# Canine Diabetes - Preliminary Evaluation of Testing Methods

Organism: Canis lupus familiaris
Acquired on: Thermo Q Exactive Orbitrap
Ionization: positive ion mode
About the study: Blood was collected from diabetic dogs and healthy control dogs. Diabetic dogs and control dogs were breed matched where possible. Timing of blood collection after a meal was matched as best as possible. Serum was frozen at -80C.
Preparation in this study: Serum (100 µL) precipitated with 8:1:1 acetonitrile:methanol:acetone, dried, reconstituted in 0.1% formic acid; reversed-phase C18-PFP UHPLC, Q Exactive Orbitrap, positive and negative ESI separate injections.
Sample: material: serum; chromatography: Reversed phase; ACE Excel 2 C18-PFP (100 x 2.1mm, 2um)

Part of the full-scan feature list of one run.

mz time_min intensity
84.0637 8.91 2.3e5
234.1329 8.91 2.3e5
319.1103 8.91 2.1e5
217.1065 8.92 6.7e5
88.0756 8.92 2.6e5
271.1144 8.92 5.1e5
90.5067 8.92 2.2e5
82.0221 8.93 6.4e5
363.2365 8.93 2.2e5
99.0138 8.93 2.2e5
253.1766 8.93 2.0e5
70.0125 8.94 1.1e6
280.1746 8.94 1.9e5
285.1301 8.94 3.0e5
89.5066 8.95 1.4e6
331.2081 8.95 2.8e5
83.5168 8.95 2.4e5
365.1197 8.95 1.8e5
309.2262 8.95 2.7e5
129.1272 8.96 2.1e5
90.5067 8.97 1.9e5
260.1848 8.97 1.1e6
153.0543 8.97 4.5e5
95.0443 8.97 2.2e5
82.0220 8.98 6.4e5
89.5066 8.98 1.3e6
82.0221 8.99 6.1e5
79.0178 8.99 3.3e5
363.2366 8.99 2.5e5
204.1126 9.00 4.4e5
90.5066 9.00 2.1e5
221.6086 9.01 3.7e5
90.5067 9.02 2.0e5
89.5066 9.02 1.3e6
207.1586 9.02 5.9e5
224.1849 9.02 3.1e5
229.1405 9.02 3.7e5
200.0701 9.03 7.2e5
90.5067 9.04 2.2e5
89.5066 9.04 1.4e6
102.0608 9.04 2.9e5
329.1561 9.04 4.4e5
304.1567 9.04 2.4e5
79.0178 9.05 3.9e5
345.2262 9.05 3.1e5
99.0138 9.05 3.0e5
102.5322 9.05 7.3e5
113.0354 9.05 2.4e5
106.0644 9.05 2.3e5
380.2636 9.05 2.0e5
111.5406 9.06 7.3e5
84.0637 9.06 5.4e5
185.0229 9.06 4.6e5
186.0183 9.06 2.0e5
133.0883 9.06 1.2e6
202.1222 9.06 1.2e6
130.0650 9.06 1.0e6
103.0313 9.07 4.9e5
90.5067 9.07 2.4e5
88.0756 9.07 2.7e5
83.5168 9.07 2.2e5
208.0388 9.08 5.8e5
89.5066 9.08 1.4e6
168.0157 9.08 3.5e5
102.0627 9.09 2.1e5
363.2365 9.09 1.7e5
89.5066 9.09 1.4e6
95.0438 9.09 2.6e5
82.0221 9.10 6.7e5
83.5168 9.10 2.8e5
79.0178 9.10 2.6e5
193.9731 9.10 1.7e5
79.0177 9.12 2.6e5
99.0138 9.12 2.5e5
89.5066 9.13 1.3e6
82.5371 9.13 3.9e5
95.0437 9.13 2.6e5
82.0220 9.14 6.1e5
92.5223 9.14 4.5e5
329.1560 9.14 2.7e5
79.0178 9.15 3.0e5
233.0913 9.15 2.1e5
95.0438 9.16 2.6e5
89.5066 9.17 1.4e6
82.0220 9.17 6.3e5
90.5066 9.17 2.0e5
177.1269 9.17 2.6e5
83.5168 9.18 2.5e5
102.0060 9.18 2.9e5
83.5168 9.19 2.2e5
184.0571 9.19 2.2e5
82.0221 9.20 7.0e5
202.1433 9.20 3.9e5
88.0756 9.20 2.7e5
171.1011 9.22 6.6e5
189.1117 9.22 4.2e5
175.5726 9.22 4.1e5
102.0067 9.22 2.9e5
109.0416 9.23 2.8e5
163.5438 9.24 8.0e5
82.0220 9.24 6.2e5
83.5168 9.24 2.3e5
89.5066 9.24 1.4e6
88.0756 9.25 2.4e5
82.0220 9.25 6.2e5
89.5066 9.26 1.4e6
82.0220 9.26 5.8e5
516.2982 9.27 2.3e5
102.0067 9.28 2.9e5
148.0754 9.28 3.2e5
83.5169 9.29 2.3e5
89.5066 9.29 1.4e6
279.1195 9.29 2.5e5
79.0178 9.30 2.9e5
90.5067 9.30 2.8e5
82.0221 9.31 6.4e5
88.0756 9.31 2.6e5
183.0777 9.31 1.1e6
111.5367 9.33 4.9e5
95.0438 9.33 2.7e5
79.0178 9.33 2.8e5
83.5168 9.33 2.5e5
102.0611 9.34 3.0e5
156.0672 9.34 2.7e5
101.0599 9.34 1.3e6
208.1538 9.34 8.5e5
131.1065 9.34 5.2e5
73.0647 9.34 2.1e5
82.0220 9.35 6.1e5
236.1848 9.35 2.3e5
159.0648 9.35 1.9e5
220.1360 9.35 1.2e6
170.0464 9.35 3.1e5
203.1094 9.36 2.2e5
149.5332 9.36 2.1e5
245.1376 9.36 2.0e5
82.0220 9.37 6.2e5
102.0069 9.37 3.1e5
83.5168 9.37 2.2e5
88.0756 9.38 2.9e5
251.1248 9.39 2.3e5
251.1610 9.39 2.1e5
90.5067 9.40 2.5e5
82.0221 9.40 6.4e5
83.5168 9.41 2.3e5
89.5066 9.42 1.4e6
82.5371 9.42 3.6e5
83.5168 9.43 2.5e5
267.1196 9.43 2.5e5
512.2667 9.44 2.4e5
384.2945 9.44 1.8e5
216.1589 9.45 2.7e5
90.5068 9.46 2.7e5
345.2262 9.46 4.1e5
212.6035 9.46 2.0e5
239.1247 9.48 2.9e5
79.0178 9.48 2.4e5
82.0221 9.49 7.1e5
83.5168 9.50 2.3e5
327.2155 9.50 2.4e5
95.0438 9.51 2.7e5
83.5168 9.51 2.3e5
89.5066 9.52 1.4e6
82.0221 9.54 5.9e5
218.2109 9.54 3.2e5
90.5067 9.54 2.9e5
89.5066 9.55 1.4e6
83.5168 9.55 2.3e5
220.1690 9.56 2.1e5
273.1378 9.56 7.5e5
90.5066 9.56 2.8e5
82.5371 9.56 3.6e5
95.0438 9.57 2.5e5
90.5067 9.57 2.7e5
83.5168 9.57 2.4e5
84.0637 9.58 3.0e5
79.0178 9.58 2.6e5
82.0221 9.59 6.6e5
95.0444 9.59 2.2e5
89.5066 9.60 1.4e6
79.0178 9.61 2.2e5
82.5371 9.62 3.4e5
83.5168 9.62 2.5e5
82.0221 9.63 6.7e5
345.2262 9.63 2.1e5
90.5067 9.64 4.0e5
102.0609 9.64 3.3e5
83.5168 9.65 2.5e5
286.2004 9.66 3.5e5
90.5067 9.66 3.3e5
106.0287 9.66 1.9e5
79.0178 9.67 2.5e5
295.1508 9.69 3.5e5
104.5318 9.69 1.8e5
233.1740 9.70 2.9e5
255.1562 9.70 2.5e5
102.0061 9.71 2.9e5
82.0221 9.71 6.5e5
90.5067 9.71 3.8e5
147.0619 9.71 3.4e5
146.0597 9.72 2.4e5
79.0178 9.73 2.5e5
89.5066 9.74 1.4e6
102.0060 9.74 3.1e5
141.1271 9.74 1.7e5
79.0178 9.75 2.4e5
135.0802 9.75 3.5e5
149.0594 9.75 2.1e5
233.0778 9.76 1.3e6
82.5371 9.76 3.2e5
211.0959 9.76 2.3e5
83.5168 9.76 2.1e5
90.5067 9.77 3.5e5
102.0073 9.78 3.1e5
82.5371 9.79 3.4e5
83.5168 9.80 2.1e5
286.2005 9.80 5.7e5
95.0438 9.80 2.8e5
79.0178 9.80 2.3e5
82.0220 9.81 5.9e5
295.1508 9.81 2.3e5
102.0065 9.82 3.0e5
82.0221 9.83 6.2e5
90.5067 9.83 3.5e5
99.0138 9.84 2.5e5
162.0672 9.84 3.5e5
82.5371 9.85 3.2e5
83.5168 9.86 2.2e5
130.0650 9.86 2.3e5
171.1375 9.87 1.9e5
89.5066 9.87 1.4e6
90.5067 9.87 3.6e5
363.2155 9.88 4.4e5
327.2155 9.88 2.6e5
216.1589 9.88 1.9e5
79.0178 9.89 2.4e5
83.5168 9.89 2.1e5
89.5066 9.90 1.4e6
102.0063 9.90 3.1e5
231.0757 9.90 6.8e5
82.5371 9.90 3.4e5
79.0178 9.90 2.4e5
442.3363 9.91 2.2e5
190.1222 9.92 6.6e5
132.0806 9.92 3.2e5
82.0221 9.92 6.3e5
82.5371 9.92 3.2e5
83.5168 9.92 2.4e5
91.5044 9.92 1.7e5
90.5067 9.93 3.9e5
327.2156 9.93 2.6e5
223.1686 9.93 3.7e5
90.5067 9.95 4.0e5
222.1458 9.96 3.1e5
220.1326 9.96 2.4e5
206.1171 9.96 2.0e5
83.5168 9.97 1.9e5
91.5044 9.97 1.8e5
74.0600 9.98 5.8e5
216.1588 9.99 4.5e5
200.1640 9.99 4.3e5
79.0177 9.99 2.2e5
273.0749 10.00 4.7e5
123.0439 10.00 1.1e6
172.0572 10.00 8.7e5
147.0437 10.00 4.9e5
304.1145 10.00 4.8e5
346.0699 10.00 2.9e5
107.0485 10.00 2.8e5
175.5354 10.00 2.8e5
223.0491 10.00 2.6e5
164.0684 10.00 2.4e5
305.0434 10.00 2.2e5
366.0848 10.00 2.2e5
607.2221 10.00 1.9e5
160.5493 10.00 1.9e5
119.0490 10.00 5.3e5
224.1276 10.00 4.3e5
201.5700 10.00 3.1e5
601.2057 10.00 2.4e5
326.0965 10.00 1.8e5
194.0519 10.01 1.0e6
159.5301 10.01 4.0e5
152.5603 10.01 2.3e5
377.0783 10.01 1.8e5
402.1325 10.01 2.3e5
79.0177 10.01 2.2e5
533.3245 10.01 1.4e6
480.2769 10.01 6.4e5
230.1745 10.01 4.6e5
169.1219 10.01 2.2e5
212.1638 10.01 1.9e5
151.1114 10.01 1.8e5
498.2874 10.02 1.4e6
89.5066 10.02 1.2e6
538.2798 10.02 4.3e5
462.2661 10.02 3.1e5
252.1563 10.02 2.9e5
377.1847 10.02 2.2e5
554.2446 10.02 4.7e5
265.0810 10.03 4.4e5
216.1952 10.03 2.2e5
223.1686 10.03 2.7e5
83.5168 10.04 2.0e5
82.0221 10.04 5.6e5
90.5067 10.05 4.3e5
220.1325 10.05 2.9e5
83.5168 10.05 2.3e5
263.1610 10.05 1.9e5
99.0138 10.06 2.0e5
349.2574 10.06 1.9e5
89.5066 10.06 1.4e6
82.0220 10.06 6.1e5
79.0178 10.07 2.2e5
237.1091 10.07 2.9e5
82.5371 10.08 3.3e5
88.0756 10.08 2.7e5
91.5044 10.08 1.9e5
83.5168 10.09 2.2e5
82.0221 10.09 6.2e5
90.5067 10.09 4.3e5
195.1374 10.09 1.8e5
89.5066 10.11 1.4e6
95.0438 10.12 2.8e5
79.0178 10.12 2.2e5
82.0220 10.13 6.0e5
90.5067 10.13 4.2e5
89.5066 10.13 1.4e6
83.5168 10.14 2.4e5
99.0138 10.15 2.0e5
91.5044 10.15 2.1e5
88.0756 10.15 2.5e5
83.5168 10.15 2.5e5
143.1063 10.15 1.8e5
213.1456 10.16 6.2e5
311.1455 10.16 2.1e5
191.1636 10.17 4.4e5
82.5371 10.18 3.4e5
83.5168 10.19 2.2e5
91.5044 10.19 2.0e5
82.0221 10.19 6.4e5
84.0637 10.19 2.9e5
94.5456 10.19 2.3e5
89.5066 10.22 1.3e6
90.5067 10.22 5.0e5
83.5168 10.22 2.4e5
79.0178 10.23 2.0e5
95.0438 10.23 2.8e5
349.2574 10.23 1.8e5
83.5168 10.24 2.2e5
79.0178 10.24 2.2e5
91.5044 10.25 1.8e5
82.5371 10.27 3.2e5
89.5066 10.27 1.3e6
95.0437 10.27 2.9e5
91.5044 10.28 2.1e5
73.5316 10.28 1.8e5
90.5067 10.28 5.6e5
221.0914 10.29 2.0e5
89.5066 10.29 1.4e6
82.0221 10.29 6.4e5
83.5168 10.30 2.5e5
311.1456 10.32 2.1e5
225.6110 10.33 4.5e5
188.0702 10.33 1.1e6
393.2236 10.33 4.8e5
84.0637 10.33 3.5e5
79.0177 10.33 2.1e5
170.0595 10.33 1.8e5
317.2102 10.33 8.3e5
388.2683 10.33 6.5e5
263.1998 10.33 1.8e5
500.3783 10.34 2.1e5
88.0756 10.34 2.6e5
83.5168 10.35 2.1e5
82.5371 10.36 3.1e5
91.5044 10.37 2.3e5
89.5066 10.37 1.3e6
83.5168 10.37 2.4e5
427.2656 10.37 2.1e5
387.2727 10.37 2.0e5
95.0445 10.38 2.2e5
79.0177 10.38 2.0e5
82.0221 10.38 5.7e5
92.5223 10.39 3.5e5
288.2160 10.39 7.7e5
90.5067 10.39 5.2e5
291.2157 10.39 2.1e5
313.1975 10.39 1.8e5
102.0065 10.39 2.9e5
82.5371 10.41 3.3e5
79.0177 10.41 2.1e5
89.5066 10.43 1.2e6
83.5168 10.43 2.1e5
123.0801 10.44 2.5e5
250.1428 10.44 1.9e5
181.1218 10.44 1.8e5
89.5066 10.45 1.2e6
79.0177 10.45 1.9e5
82.0221 10.46 5.6e5
